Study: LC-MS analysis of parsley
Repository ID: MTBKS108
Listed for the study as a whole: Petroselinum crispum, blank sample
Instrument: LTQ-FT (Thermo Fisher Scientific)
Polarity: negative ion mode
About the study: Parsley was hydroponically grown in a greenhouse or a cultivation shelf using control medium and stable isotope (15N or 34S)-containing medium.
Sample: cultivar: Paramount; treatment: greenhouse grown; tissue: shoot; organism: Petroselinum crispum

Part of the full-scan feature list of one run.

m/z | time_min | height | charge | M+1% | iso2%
325.093 | 31.53 | 2.0e4 | 1 | 19 | -
451.219 | 31.57 | 2.1e4 | 1 | 18 | -
741.281 | 31.57 | 1.9e4 | 1 | 33 | -
457.193 | 31.61 | 8.3e4 | 1 | 16 | -
411.187 | 31.61 | 5.1e4 | 1 | 14 | -
887.339 | 31.61 | 3.1e4 | 1 | 40 | 11
805.240 | 31.65 | 2.8e4 | 1 | 31 | 9
887.302 | 31.69 | 6.1e4 | 1 | 40 | 12
402.087 | 31.69 | 2.3e4 | 1 | 21 | -
375.093 | 31.80 | 3.9e4 | 1 | 14 | -
741.245 | 31.80 | 3.8e4 | 1 | 34 | 8
659.183 | 31.80 | 3.8e4 | 1 | 35 | -
413.167 | 31.80 | 2.0e4 | 1 | 15 | -
597.203 | 31.88 | 2.7e4 | 1 | 30 | -
823.308 | 31.92 | 3.3e4 | 1 | 30 | 10
873.287 | 31.96 | 2.2e4 | 1 | 33 | -
526.157 | 32.00 | 2.6e4 | 1 | 23 | -
449.203 | 32.05 | 5.0e4 | 1 | 19 | -
379.161 | 32.12 | 2.3e4 | 1 | 20 | -
909.250 | 32.20 | 3.8e4 | 1 | 42 | 13
462.133 | 32.20 | 2.8e4 | - | - | -
749.177 | 32.20 | 2.3e4 | 1 | 29 | -
895.234 | 32.24 | 6.9e4 | 1 | 39 | 13
541.214 | 32.24 | 1.8e4 | 1 | 23 | -
622.181 | 32.33 | 2.2e4 | 1 | 29 | -
367.161 | 32.41 | 3.0e4 | 1 | 21 | -
395.156 | 32.41 | 2.9e4 | 1 | 16 | -
441.161 | 32.41 | 2.6e4 | 1 | 22 | -
385.154 | 32.41 | 2.4e4 | 1 | 15 | -
409.172 | 32.45 | 4.0e4 | 1 | 17 | -
373.114 | 32.45 | 1.8e4 | - | - | -
605.212 | 32.49 | 3.7e4 | 1 | 19 | -
363.166 | 32.49 | 2.2e4 | 1 | 20 | -
529.123 | 32.53 | 3.6e4 | - | - | -
511.113 | 32.53 | 2.2e4 | 1 | 19 | -
394.180 | 32.53 | 1.9e4 | - | - | -
563.125 | 32.57 | 4.0e4 | 1 | 23 | -
485.133 | 32.57 | 1.8e4 | 1 | 22 | -
377.146 | 32.57 | 1.8e4 | 1 | 19 | -
406.129 | 32.61 | 3.6e4 | 1 | 15 | -
